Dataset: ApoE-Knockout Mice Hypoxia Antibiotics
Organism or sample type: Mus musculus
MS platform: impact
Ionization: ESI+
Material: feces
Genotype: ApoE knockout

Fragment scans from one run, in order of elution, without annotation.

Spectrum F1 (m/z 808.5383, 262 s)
dominant, >50%: m/z 184.0739; 487.2811; 546.3534
intermediate, 10-50%: m/z 104.1060; 146.9807; 488.2809; 547.3532
minor, <10%: m/z 86.0990; 240.0985; 341.2989; 524.3669; 625.5110; 749.5117; 805.5237

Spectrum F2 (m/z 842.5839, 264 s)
dominant, >50%: m/z 487.2775; 546.3514
intermediate, 10-50%: m/z 104.1055; 547.3528
minor, <10%: m/z 146.9828; 184.0730; 488.2802; 489.2863

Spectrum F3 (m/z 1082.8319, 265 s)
dominant, >50%: m/z 782.5672
intermediate, 10-50%: m/z 146.9813; 599.4999; 723.4929; 724.4966; 783.5696; 784.5720
minor, <10%: m/z 577.5189; 600.5010

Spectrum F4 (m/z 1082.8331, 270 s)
dominant, >50%: m/z 782.5654
intermediate, 10-50%: m/z 146.9821; 599.5004; 723.4924; 724.4958; 783.5688; 784.5735
minor, <10%: m/z 86.0963; 164.9912; 577.5193; 600.5021; 725.5021; 785.5794

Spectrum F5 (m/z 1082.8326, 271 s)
dominant, >50%: m/z 782.5653
intermediate, 10-50%: m/z 146.9811; 599.5024; 723.4918; 724.4980; 783.5698; 784.5712
minor, <10%: m/z 86.0979; 147.9857; 164.9921; 577.5206; 600.5034; 725.4871; 782.4573

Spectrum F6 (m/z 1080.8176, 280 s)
dominant, >50%: m/z 782.5656
intermediate, 10-50%: m/z 146.9811; 599.4993; 723.4921; 724.4969; 783.5691; 784.5745
minor, <10%: m/z 86.0956; 164.9923; 577.5176; 578.5236; 600.5029; 725.5004

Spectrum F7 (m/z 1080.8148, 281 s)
dominant, >50%: m/z 782.5657
intermediate, 10-50%: m/z 146.9812; 599.4981; 723.4921; 724.4976; 783.5699; 784.5698
minor, <10%: m/z 577.5178; 600.5050; 725.4952

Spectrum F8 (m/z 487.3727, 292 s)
dominant, >50%: m/z 487.3689
minor, <10%: m/z 106.0614; 109.1018; 140.0734; 145.0929; 157.0896; 175.1428; 177.1210; 186.1350; 189.1191; 227.1573; 329.0645; 422.3386; 429.2584

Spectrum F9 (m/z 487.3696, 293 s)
dominant, >50%: m/z 487.3690
minor, <10%: m/z 138.9867; 144.0681; 162.0146; 174.1625; 175.0783; 196.0749; 197.0828; 249.1846; 312.2738; 321.2776; 433.2076; 450.3213; 485.3540

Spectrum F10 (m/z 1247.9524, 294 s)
dominant, >50%: m/z 782.5667; 783.5676
intermediate, 10-50%: m/z 146.9799; 184.0733; 600.5117; 723.4901
minor, <10%: m/z 366.1373; 577.5181; 599.5036; 724.4974; 725.5166; 782.3721; 784.5720; 809.5959

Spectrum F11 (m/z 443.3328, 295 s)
dominant, >50%: m/z 443.3335
intermediate, 10-50%: m/z 149.0979
minor, <10%: m/z 85.0290; 106.0646; 107.0853; 123.0012; 161.0929; 165.0626; 165.0889; 188.0691; 191.1126; 203.1080; 257.1074; 441.4263

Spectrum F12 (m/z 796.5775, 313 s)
dominant, >50%: m/z 184.0735; 538.5222
intermediate, 10-50%: m/z 146.9812; 162.9554; 539.5182; 577.5098; 603.5247; 613.5155; 614.5322; 737.5062; 738.4670; 749.4969; 783.5754; 796.5864

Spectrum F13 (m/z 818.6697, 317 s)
dominant, >50%: m/z 184.0737
intermediate, 10-50%: m/z 185.0751; 264.2686; 282.2810; 300.2875; 620.5995; 638.6044
minor, <10%: m/z 98.9851; 252.2624; 283.2818; 286.1459; 621.5978; 639.6001; 656.5922

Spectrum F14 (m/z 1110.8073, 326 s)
dominant, >50%: m/z 782.5664
intermediate, 10-50%: m/z 146.9815; 599.4998; 600.5036; 723.4849; 724.4937; 783.5716; 784.5745
minor, <10%: m/z 86.0950; 164.9921; 184.0721; 599.3696; 724.4253; 725.5674

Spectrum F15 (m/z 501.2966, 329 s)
dominant, >50%: m/z 501.2967
minor, <10%: m/z 104.1059; 118.0864; 130.0542; 183.1128; 186.1080; 194.1390; 195.0084; 200.0799; 210.0341; 217.0558; 257.1330; 349.2325; 499.3035

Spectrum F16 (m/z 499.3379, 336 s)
dominant, >50%: m/z 499.3407
intermediate, 10-50%: m/z 81.0651; 141.0580; 184.0718; 185.0757; 481.3141
minor, <10%: m/z 95.0856; 104.0957; 117.0694; 203.1931; 210.0716; 237.0962; 337.2133; 482.3058

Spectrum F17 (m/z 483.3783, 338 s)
dominant, >50%: m/z 483.3781
intermediate, 10-50%: m/z 118.8798; 228.1268; 321.2737; 468.4128
minor, <10%: m/z 165.0921; 187.0736; 322.2784; 341.3020

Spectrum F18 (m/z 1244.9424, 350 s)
dominant, >50%: m/z 782.5659
intermediate, 10-50%: m/z 146.9805; 599.4991; 723.4886; 724.4950; 783.5690; 784.5703
minor, <10%: m/z 86.0962; 184.0724; 577.5187; 600.5046; 601.5072; 725.4946; 779.5318

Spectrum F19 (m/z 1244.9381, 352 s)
dominant, >50%: m/z 782.5672
intermediate, 10-50%: m/z 146.9818; 184.0726; 599.5018; 723.4885; 724.4935; 783.5641; 784.5724
minor, <10%: m/z 86.0967; 542.4890; 578.5222; 600.5060; 725.5020; 785.5915

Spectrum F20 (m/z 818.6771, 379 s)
dominant, >50%: m/z 184.0725
intermediate, 10-50%: m/z 146.9802; 185.0759; 282.2802; 300.2890; 638.6038; 639.6130
minor, <10%: m/z 143.0136; 264.2670; 284.2861; 620.5917; 656.6074; 657.6165; 816.6129

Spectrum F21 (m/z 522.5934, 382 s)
dominant, >50%: m/z 522.5944
intermediate, 10-50%: m/z 104.1074; 105.1099; 184.0737; 268.3014; 350.3718; 351.3659; 491.5377
minor, <10%: m/z 109.0997; 138.0913; 202.1470; 282.2770; 317.1346; 460.2701

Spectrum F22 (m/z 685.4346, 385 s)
dominant, >50%: m/z 685.4376
intermediate, 10-50%: m/z 184.0741; 300.2830
minor, <10%: m/z 149.1435; 218.1250; 231.0971; 251.1931; 252.2695; 271.0996; 301.2989; 410.7317; 497.2498; 665.4623; 666.4576

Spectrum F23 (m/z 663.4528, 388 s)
dominant, >50%: m/z 184.0738; 495.2649
intermediate, 10-50%: m/z 425.2787; 439.2013; 496.2706; 523.4693; 524.4594; 551.3214; 552.3361; 609.3961
minor, <10%: m/z 283.2798; 495.2091; 524.4714; 608.3991

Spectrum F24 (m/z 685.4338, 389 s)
dominant, >50%: m/z 685.4356
intermediate, 10-50%: m/z 184.0723
minor, <10%: m/z 146.9918; 282.2818; 300.2032; 300.2892; 490.3337; 496.2713; 497.2604; 552.3387; 553.3372; 554.3389; 683.4319; 683.4928

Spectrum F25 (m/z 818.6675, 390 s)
dominant, >50%: m/z 184.0734
intermediate, 10-50%: m/z 146.9845; 264.2723; 282.2794; 300.2879; 620.5999; 638.6070; 639.6105; 656.6124; 657.6194
minor, <10%: m/z 124.9991; 185.0816; 283.2827; 640.6152

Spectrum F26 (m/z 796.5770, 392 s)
dominant, >50%: m/z 184.0731
intermediate, 10-50%: m/z 146.9805; 591.5316; 613.5154; 796.5840
minor, <10%: m/z 95.0865; 164.9860; 546.4526; 578.5176; 592.5310; 614.5189; 737.5095; 738.5132; 739.5139

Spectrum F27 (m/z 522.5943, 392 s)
dominant, >50%: m/z 522.5971
intermediate, 10-50%: m/z 268.3011
minor, <10%: m/z 94.0667; 117.0931; 144.0610; 166.1751; 184.0710; 256.2608; 270.3156; 271.3214; 298.3426; 299.3445; 303.1222; 398.2047

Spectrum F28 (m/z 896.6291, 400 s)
dominant, >50%: m/z 554.5133; 572.5253
intermediate, 10-50%: m/z 264.2686; 272.2604; 282.2788; 300.2873; 536.5060; 555.5152; 556.5297; 573.5255
minor, <10%: m/z 301.2924; 315.2834; 537.4950; 574.5318

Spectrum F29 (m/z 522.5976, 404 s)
dominant, >50%: m/z 522.5960
intermediate, 10-50%: m/z 184.0735
minor, <10%: m/z 86.0985; 102.0518; 109.1039; 178.1269; 222.0482; 250.2553; 269.2339; 273.2087; 285.2775; 367.3619; 469.2838; 506.3096

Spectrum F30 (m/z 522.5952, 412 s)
dominant, >50%: m/z 522.5937
intermediate, 10-50%: m/z 270.3114
minor, <10%: m/z 139.0737; 184.0731; 197.1473; 239.2291; 250.2523; 262.2547; 270.2741; 298.3376; 399.7124; 448.2238; 502.4948

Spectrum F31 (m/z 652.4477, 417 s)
dominant, >50%: m/z 218.1539; 435.2991
intermediate, 10-50%: m/z 436.3046
minor, <10%: m/z 94.0708; 95.0876; 184.0716; 188.1019; 219.1553; 264.2682; 265.2419; 282.2733; 299.2172; 437.3112; 634.6396

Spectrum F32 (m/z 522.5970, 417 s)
dominant, >50%: m/z 522.5946
intermediate, 10-50%: m/z 268.2954
minor, <10%: m/z 129.0864; 184.0733; 241.2787; 250.1056; 256.2525; 271.3228; 282.2807; 337.2429; 488.5451; 516.3423; 517.9136; 519.4783

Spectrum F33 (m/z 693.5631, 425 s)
dominant, >50%: m/z 184.0725; 693.5609
intermediate, 10-50%: m/z 185.0764; 353.2619
minor, <10%: m/z 155.0870; 175.1297; 231.1276; 264.2633; 351.2192; 424.3893; 539.3355; 552.4933; 690.5523; 691.5140

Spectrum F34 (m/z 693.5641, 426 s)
dominant, >50%: m/z 184.0727; 693.5638
intermediate, 10-50%: m/z 353.2682
minor, <10%: m/z 104.1080; 117.0910; 151.0882; 173.1524; 185.0771; 264.2626; 293.3068; 299.2656; 690.5630; 691.4709; 691.5219

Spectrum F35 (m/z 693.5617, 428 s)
dominant, >50%: m/z 693.5626
intermediate, 10-50%: m/z 184.0731; 353.2673
minor, <10%: m/z 95.0779; 114.1319; 124.0769; 221.1175; 233.1681; 265.2592; 306.2716; 315.2681; 329.1841; 423.2562; 691.4484

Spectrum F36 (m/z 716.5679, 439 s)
dominant, >50%: m/z 184.0731; 264.2673
intermediate, 10-50%: m/z 252.2668; 265.2682; 272.2568; 282.2791; 506.4897; 507.5052; 518.4941; 519.4942; 538.5137; 651.5750
minor, <10%: m/z 136.1212; 256.2686

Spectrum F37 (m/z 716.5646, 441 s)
dominant, >50%: m/z 184.0717; 264.2687
intermediate, 10-50%: m/z 184.0463; 185.0730; 252.2687; 265.2672; 518.4952
minor, <10%: m/z 253.2763; 264.2271; 272.2567; 273.2647; 282.2771; 339.2881; 536.4977

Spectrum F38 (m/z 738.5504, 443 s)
dominant, >50%: m/z 184.0746; 738.5473
intermediate, 10-50%: m/z 146.9821; 185.0797; 186.0787
minor, <10%: m/z 133.0877; 175.1287; 203.0543; 251.2312; 311.2369; 500.3145; 592.4698; 678.6149; 734.5728

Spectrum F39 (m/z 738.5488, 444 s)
dominant, >50%: m/z 738.5494
intermediate, 10-50%: m/z 184.0745
minor, <10%: m/z 86.0963; 93.0750; 131.0829; 136.1468; 175.1297; 185.0738; 199.0561; 277.2228; 388.2346; 577.3693; 669.5208; 681.4534

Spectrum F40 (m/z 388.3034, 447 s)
dominant, >50%: m/z 106.0643
intermediate, 10-50%: m/z 107.0665
minor, <10%: m/z 106.0281; 106.1354; 111.1142; 147.0600; 187.1418; 215.1618; 342.3894; 386.2693

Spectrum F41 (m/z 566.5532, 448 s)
dominant, >50%: m/z 264.2688; 282.2796; 310.3120
intermediate, 10-50%: m/z 252.2696; 265.2712; 266.2802; 281.2993; 284.2931; 292.3042; 309.3269; 327.3334
minor, <10%: m/z 264.2080; 312.3177; 564.6089

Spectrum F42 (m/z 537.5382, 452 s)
dominant, >50%: m/z 264.2694; 282.2783
intermediate, 10-50%: m/z 237.2403; 265.2739; 280.2979; 281.2931; 283.2440; 283.2818; 284.3062; 299.3082
minor, <10%: m/z 97.1001; 135.1182; 263.2584; 300.3280

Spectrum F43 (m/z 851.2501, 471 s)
dominant, >50%: m/z 299.0602; 355.0690; 356.0696
intermediate, 10-50%: m/z 223.0625; 281.0506; 285.0052; 297.0792; 359.0319; 361.0277; 371.0980; 372.1084; 373.0898; 429.0864; 445.1253

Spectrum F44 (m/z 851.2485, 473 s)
dominant, >50%: m/z 355.0689; 371.1010
intermediate, 10-50%: m/z 223.0618; 239.0929; 299.0591; 300.0623; 301.0591; 341.0181; 356.0690; 359.0287; 372.1024; 373.0765; 429.0878; 430.0890
